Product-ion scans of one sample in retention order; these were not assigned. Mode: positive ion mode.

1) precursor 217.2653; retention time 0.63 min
Masse 207.116 Int. 1000

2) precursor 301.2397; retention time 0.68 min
Masse 245.078 Int. 1000;
Masse 281.836 Int. 909;
Masse 283.122 Int. 887;
Masse 229.992 Int. 409;
Masse 288.742 Int. 333;
Masse 287.054 Int. 277;
Masse 255.115 Int. 252;
Masse 259.022 Int. 237

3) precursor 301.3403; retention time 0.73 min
Masse 285.992 Int. 1000;
Masse 255.117 Int. 973;
Masse 238.930 Int. 885;
Masse 244.933 Int. 827;
Masse 285.229 Int. 730;
Masse 271.086 Int. 555;
Masse 282.304 Int. 443;
Masse 294.117 Int. 230;
Masse 290.930 Int. 192;
Masse 245.144 Int. 145

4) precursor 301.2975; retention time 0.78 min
Masse 244.964 Int. 1000;
Masse 285.336 Int. 427;
Masse 245.162 Int. 389;
Masse 241.148 Int. 288;
Masse 281.929 Int. 219;
Masse 272.179 Int. 164;
Masse 299.085 Int. 158;
Masse 203.960 Int. 92;
Masse 282.163 Int. 73;
Masse 254.960 Int. 41

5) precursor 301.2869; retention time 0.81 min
Masse 245.033 Int. 1000;
Masse 285.180 Int. 401;
Masse 265.054 Int. 266;
Masse 265.283 Int. 148;
Masse 215.927 Int. 138

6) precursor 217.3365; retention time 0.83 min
Masse 205.555 Int. 1000

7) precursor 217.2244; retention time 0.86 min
Masse 205.117 Int. 1000

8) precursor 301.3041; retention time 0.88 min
Masse 245.060 Int. 1000;
Masse 227.055 Int. 455;
Masse 245.992 Int. 406;
Masse 277.867 Int. 271;
Masse 285.961 Int. 260;
Masse 284.274 Int. 242;
Masse 265.117 Int. 141;
Masse 262.958 Int. 93

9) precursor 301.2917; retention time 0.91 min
Masse 278.212 Int. 1000;
Masse 284.055 Int. 962;
Masse 254.241 Int. 935;
Masse 244.960 Int. 822;
Masse 264.117 Int. 383;
Masse 255.172 Int. 144;
Masse 298.918 Int. 67

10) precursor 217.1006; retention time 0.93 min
Masse 201.929 Int. 1000

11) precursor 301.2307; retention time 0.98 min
Masse 245.010 Int. 1000;
Masse 284.148 Int. 523;
Masse 246.210 Int. 208;
Masse 294.929 Int. 192;
Masse 285.992 Int. 168;
Masse 279.960 Int. 146;
Masse 285.210 Int. 146;
Masse 243.961 Int. 143;
Masse 286.835 Int. 136;
Masse 264.929 Int. 136

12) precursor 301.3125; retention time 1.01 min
Masse 245.069 Int. 1000;
Masse 289.960 Int. 692;
Masse 266.180 Int. 364;
Masse 283.086 Int. 361;
Masse 284.836 Int. 197;
Masse 258.991 Int. 156;
Masse 256.085 Int. 127;
Masse 264.178 Int. 125;
Masse 260.990 Int. 48

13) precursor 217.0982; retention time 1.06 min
Masse 207.055 Int. 1000

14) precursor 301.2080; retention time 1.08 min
Masse 298.899 Int. 1000;
Masse 228.743 Int. 811;
Masse 283.211 Int. 544;
Masse 244.975 Int. 413;
Masse 212.960 Int. 348;
Masse 285.148 Int. 314;
Masse 255.055 Int. 268;
Masse 280.836 Int. 253;
Masse 265.117 Int. 153;
Masse 216.960 Int. 102

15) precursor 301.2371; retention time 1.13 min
Masse 255.014 Int. 1000;
Masse 284.961 Int. 926;
Masse 245.075 Int. 909;
Masse 283.135 Int. 805;
Masse 291.680 Int. 527;
Masse 282.729 Int. 412;
Masse 216.960 Int. 359;
Masse 252.992 Int. 287;
Masse 288.055 Int. 273

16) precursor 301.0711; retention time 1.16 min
Masse 245.034 Int. 1000;
Masse 281.961 Int. 689;
Masse 298.917 Int. 401;
Masse 219.148 Int. 357;
Masse 236.055 Int. 183;
Masse 271.054 Int. 138

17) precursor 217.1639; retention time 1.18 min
Masse 202.867 Int. 1000;
Masse 203.927 Int. 817

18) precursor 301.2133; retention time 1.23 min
Masse 245.014 Int. 1000;
Masse 283.098 Int. 688;
Masse 225.179 Int. 519;
Masse 284.999 Int. 306;
Masse 282.054 Int. 266;
Masse 229.961 Int. 227

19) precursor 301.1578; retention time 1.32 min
Masse 285.180 Int. 1000;
Masse 244.975 Int. 772;
Masse 276.867 Int. 557;
Masse 282.210 Int. 295;
Masse 254.985 Int. 49

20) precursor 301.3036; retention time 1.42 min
Masse 282.274 Int. 1000;
Masse 298.086 Int. 566;
Masse 290.180 Int. 362;
Masse 277.179 Int. 352;
Masse 285.336 Int. 222;
Masse 240.961 Int. 208;
Masse 282.930 Int. 158;
Masse 244.898 Int. 129;
Masse 227.022 Int. 44

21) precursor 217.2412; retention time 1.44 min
Masse 211.554 Int. 1000

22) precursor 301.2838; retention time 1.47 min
Masse 290.023 Int. 1000;
Masse 244.982 Int. 729;
Masse 282.117 Int. 302;
Masse 217.117 Int. 285;
Masse 216.117 Int. 199;
Masse 283.023 Int. 171;
Masse 284.960 Int. 139;
Masse 245.183 Int. 60

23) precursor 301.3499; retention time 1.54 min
Masse 245.010 Int. 1000;
Masse 298.930 Int. 958;
Masse 282.997 Int. 353;
Masse 282.117 Int. 275;
Masse 286.929 Int. 263;
Masse 286.024 Int. 259;
Masse 230.023 Int. 122;
Masse 285.211 Int. 98;
Masse 240.960 Int. 95;
Masse 245.960 Int. 86

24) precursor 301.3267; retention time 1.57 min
Masse 257.929 Int. 1000;
Masse 291.148 Int. 660;
Masse 244.997 Int. 609;
Masse 277.711 Int. 434;
Masse 265.116 Int. 387;
Masse 282.149 Int. 373;
Masse 298.930 Int. 290;
Masse 286.867 Int. 217;
Masse 266.958 Int. 180;
Masse 216.927 Int. 128

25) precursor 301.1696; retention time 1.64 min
Masse 245.050 Int. 1000;
Masse 283.115 Int. 393;
Masse 285.274 Int. 362;
Masse 287.053 Int. 273;
Masse 259.898 Int. 261;
Masse 265.024 Int. 157;
Masse 263.960 Int. 147;
Masse 245.222 Int. 141;
Masse 273.051 Int. 115;
Masse 225.054 Int. 75

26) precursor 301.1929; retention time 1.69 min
Masse 244.921 Int. 1000;
Masse 245.119 Int. 471;
Masse 270.929 Int. 407;
Masse 286.086 Int. 351;
Masse 208.055 Int. 290;
Masse 285.304 Int. 287;
Masse 245.960 Int. 281;
Masse 237.961 Int. 232;
Masse 283.211 Int. 189;
Masse 288.960 Int. 103

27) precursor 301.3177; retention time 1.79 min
Masse 244.976 Int. 1000;
Masse 230.179 Int. 407;
Masse 246.054 Int. 312;
Masse 287.023 Int. 304;
Masse 299.117 Int. 258;
Masse 285.060 Int. 228;
Masse 282.211 Int. 183;
Masse 285.252 Int. 147;
Masse 283.085 Int. 126;
Masse 202.178 Int. 76

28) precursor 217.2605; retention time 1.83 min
Masse 200.021 Int. 1000

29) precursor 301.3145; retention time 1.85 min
Masse 245.031 Int. 1000;
Masse 282.236 Int. 630;
Masse 289.086 Int. 501;
Masse 245.961 Int. 402;
Masse 280.023 Int. 242;
Masse 201.024 Int. 231;
Masse 283.898 Int. 167;
Masse 269.055 Int. 164;
Masse 263.071 Int. 148;
Masse 283.086 Int. 142

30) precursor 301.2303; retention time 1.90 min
Masse 283.295 Int. 1000;
Masse 285.189 Int. 870;
Masse 264.898 Int. 692;
Masse 245.100 Int. 341;
Masse 213.086 Int. 327;
Masse 222.211 Int. 233;
Masse 284.961 Int. 231;
Masse 264.179 Int. 159;
Masse 289.086 Int. 110

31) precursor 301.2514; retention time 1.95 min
Masse 285.742 Int. 1000;
Masse 244.987 Int. 739;
Masse 246.110 Int. 652;
Masse 282.203 Int. 484;
Masse 283.741 Int. 421;
Masse 259.210 Int. 382;
Masse 283.080 Int. 273;
Masse 278.961 Int. 261;
Masse 286.147 Int. 227;
Masse 298.793 Int. 171

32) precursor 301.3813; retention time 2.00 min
Masse 245.009 Int. 1000;
Masse 246.023 Int. 780;
Masse 223.148 Int. 373;
Masse 277.709 Int. 236;
Masse 286.053 Int. 221;
Masse 228.085 Int. 201;
Masse 285.241 Int. 119;
Masse 283.053 Int. 61

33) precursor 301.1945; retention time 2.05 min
Masse 225.055 Int. 1000;
Masse 285.305 Int. 372;
Masse 264.179 Int. 307;
Masse 282.166 Int. 300;
Masse 286.742 Int. 224;
Masse 256.960 Int. 179;
Masse 244.961 Int. 123;
Masse 286.303 Int. 105;
Masse 264.960 Int. 97;
Masse 277.023 Int. 56

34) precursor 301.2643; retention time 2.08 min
Masse 245.147 Int. 1000;
Masse 286.116 Int. 288;
Masse 227.055 Int. 265;
Masse 246.990 Int. 221

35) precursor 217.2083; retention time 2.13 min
Masse 207.961 Int. 1000

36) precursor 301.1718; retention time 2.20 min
Masse 244.980 Int. 1000;
Masse 281.992 Int. 219;
Masse 286.054 Int. 196;
Masse 229.805 Int. 179;
Masse 276.971 Int. 169;
Masse 282.995 Int. 153;
Masse 284.054 Int. 150;
Masse 218.055 Int. 144;
Masse 299.085 Int. 137;
Masse 264.032 Int. 118

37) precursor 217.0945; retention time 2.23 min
Masse 204.961 Int. 1000;
Masse 204.117 Int. 848

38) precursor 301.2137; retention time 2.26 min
Masse 282.805 Int. 1000;
Masse 245.039 Int. 771;
Masse 262.867 Int. 590;
Masse 221.054 Int. 439;
Masse 281.957 Int. 380;
Masse 287.136 Int. 363;
Masse 257.899 Int. 343;
Masse 277.055 Int. 274;
Masse 285.836 Int. 214;
Masse 225.929 Int. 177

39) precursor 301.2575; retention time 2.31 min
Masse 245.047 Int. 1000;
Masse 282.087 Int. 485;
Masse 263.242 Int. 188;
Masse 285.961 Int. 128;
Masse 286.274 Int. 127;
Masse 282.199 Int. 86;
Masse 283.210 Int. 65;
Masse 298.772 Int. 58

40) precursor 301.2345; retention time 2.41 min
Masse 245.083 Int. 1000;
Masse 286.992 Int. 887;
Masse 213.117 Int. 488;
Masse 283.090 Int. 373;
Masse 282.235 Int. 163;
Masse 295.835 Int. 161;
Masse 241.150 Int. 134;
Masse 285.242 Int. 121;
Masse 298.961 Int. 81;
Masse 240.023 Int. 57

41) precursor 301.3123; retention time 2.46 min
Masse 244.876 Int. 1000;
Masse 285.273 Int. 788;
Masse 278.275 Int. 685;
Masse 282.932 Int. 592;
Masse 255.023 Int. 556;
Masse 293.117 Int. 513;
Masse 281.898 Int. 335;
Masse 230.024 Int. 314;
Masse 264.179 Int. 296;
Masse 285.864 Int. 253

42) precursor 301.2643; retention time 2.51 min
Masse 245.012 Int. 1000;
Masse 264.992 Int. 698;
Masse 217.117 Int. 662;
Masse 245.245 Int. 347;
Masse 287.066 Int. 325;
Masse 223.992 Int. 282;
Masse 222.930 Int. 195;
Masse 277.742 Int. 133;
Masse 283.145 Int. 64

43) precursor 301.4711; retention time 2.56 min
Masse 299.132 Int. 1000;
Masse 265.009 Int. 544;
Masse 244.967 Int. 511;
Masse 288.117 Int. 353;
Masse 283.244 Int. 255;
Masse 285.248 Int. 249;
Masse 282.991 Int. 125;
Masse 245.153 Int. 53

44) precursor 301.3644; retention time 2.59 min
Masse 245.023 Int. 1000;
Masse 264.960 Int. 871;
Masse 294.597 Int. 456;
Masse 282.648 Int. 403

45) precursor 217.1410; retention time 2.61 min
Masse 208.618 Int. 1000;
Masse 215.274 Int. 848

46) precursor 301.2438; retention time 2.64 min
Masse 245.035 Int. 1000;
Masse 255.117 Int. 442;
Masse 265.239 Int. 79;
Masse 282.117 Int. 76

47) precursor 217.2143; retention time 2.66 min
Masse 207.523 Int. 1000

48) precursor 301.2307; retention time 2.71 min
Masse 244.975 Int. 1000;
Masse 298.062 Int. 654;
Masse 226.055 Int. 598;
Masse 252.898 Int. 552;
Masse 241.117 Int. 456;
Masse 277.860 Int. 445;
Masse 288.008 Int. 369;
Masse 264.211 Int. 252;
Masse 269.961 Int. 232;
Masse 200.929 Int. 217

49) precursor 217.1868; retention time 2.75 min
Masse 214.555 Int. 1000;
Masse 204.986 Int. 97

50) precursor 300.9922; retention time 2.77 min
Masse 286.883 Int. 1000;
Masse 281.886 Int. 767;
Masse 282.182 Int. 474;
Masse 285.337 Int. 315;
Masse 283.900 Int. 260;
Masse 283.009 Int. 230;
Masse 258.836 Int. 186;
Masse 259.211 Int. 179;
Masse 285.067 Int. 135;
Masse 288.836 Int. 121

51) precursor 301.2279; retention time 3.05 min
Masse 244.995 Int. 1000;
Masse 283.086 Int. 955;
Masse 246.080 Int. 886;
Masse 211.085 Int. 270;
Masse 254.803 Int. 136

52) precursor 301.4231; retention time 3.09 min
Masse 244.870 Int. 1000;
Masse 245.036 Int. 358;
Masse 299.147 Int. 56

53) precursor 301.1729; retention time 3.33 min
Masse 245.086 Int. 1000;
Masse 286.023 Int. 898;
Masse 283.208 Int. 711;
Masse 204.930 Int. 476;
Masse 291.023 Int. 463;
Masse 268.037 Int. 313;
Masse 282.899 Int. 226;
Masse 264.118 Int. 207;
Masse 242.929 Int. 178;
Masse 245.959 Int. 149

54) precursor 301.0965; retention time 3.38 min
Masse 264.008 Int. 1000;
Masse 244.964 Int. 370;
Masse 283.336 Int. 366;
Masse 203.023 Int. 211;
Masse 299.242 Int. 203;
Masse 298.898 Int. 186;
Masse 245.960 Int. 138;
Masse 239.898 Int. 128;
Masse 286.334 Int. 58;
Masse 278.021 Int. 50

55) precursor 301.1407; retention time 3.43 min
Masse 282.057 Int. 1000;
Masse 264.973 Int. 488;
Masse 283.107 Int. 368;
Masse 286.215 Int. 250;
Masse 278.023 Int. 244;
Masse 268.086 Int. 197;
Masse 240.023 Int. 154;
Masse 284.961 Int. 143;
Masse 242.023 Int. 115;
Masse 246.010 Int. 110

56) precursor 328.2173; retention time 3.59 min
Masse 310.063 Int. 1000;
Masse 262.019 Int. 472;
Masse 292.031 Int. 202;
Masse 311.020 Int. 148;
Masse 203.030 Int. 65;
Masse 245.999 Int. 64;
Masse 263.873 Int. 46

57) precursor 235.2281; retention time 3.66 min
Masse 217.148 Int. 1000

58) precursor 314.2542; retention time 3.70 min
Masse 296.040 Int. 1000;
Masse 248.060 Int. 117;
Masse 296.977 Int. 108;
Masse 277.993 Int. 83;
Masse 249.173 Int. 70;
Masse 278.213 Int. 49;
Masse 255.055 Int. 48;
Masse 232.023 Int. 42

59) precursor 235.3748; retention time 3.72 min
Masse 217.073 Int. 1000;
Masse 207.054 Int. 573

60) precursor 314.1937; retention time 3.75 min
Masse 296.036 Int. 1000;
Masse 249.108 Int. 311;
Masse 297.083 Int. 164;
Masse 296.368 Int. 119;
Masse 278.203 Int. 104;
Masse 279.148 Int. 101

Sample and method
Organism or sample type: Salinispora
MS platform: amaZon X
Study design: Crude extracts of Salinispora isolates recovered from Brazil were profiled by LC-MS/MS to explore their secondary metabolites. The runs are one extract per isolate, with no treatment comparison.
Preparation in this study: Crude extracts of Salinispora cultures analysed by LC-MS/MS in positive mode on an amaZon X ion-trap instrument.
Method: positive mode, amaZon X ion trap
Material: crude extract of culture
Dataset: Salinispora species from Brazil
Repository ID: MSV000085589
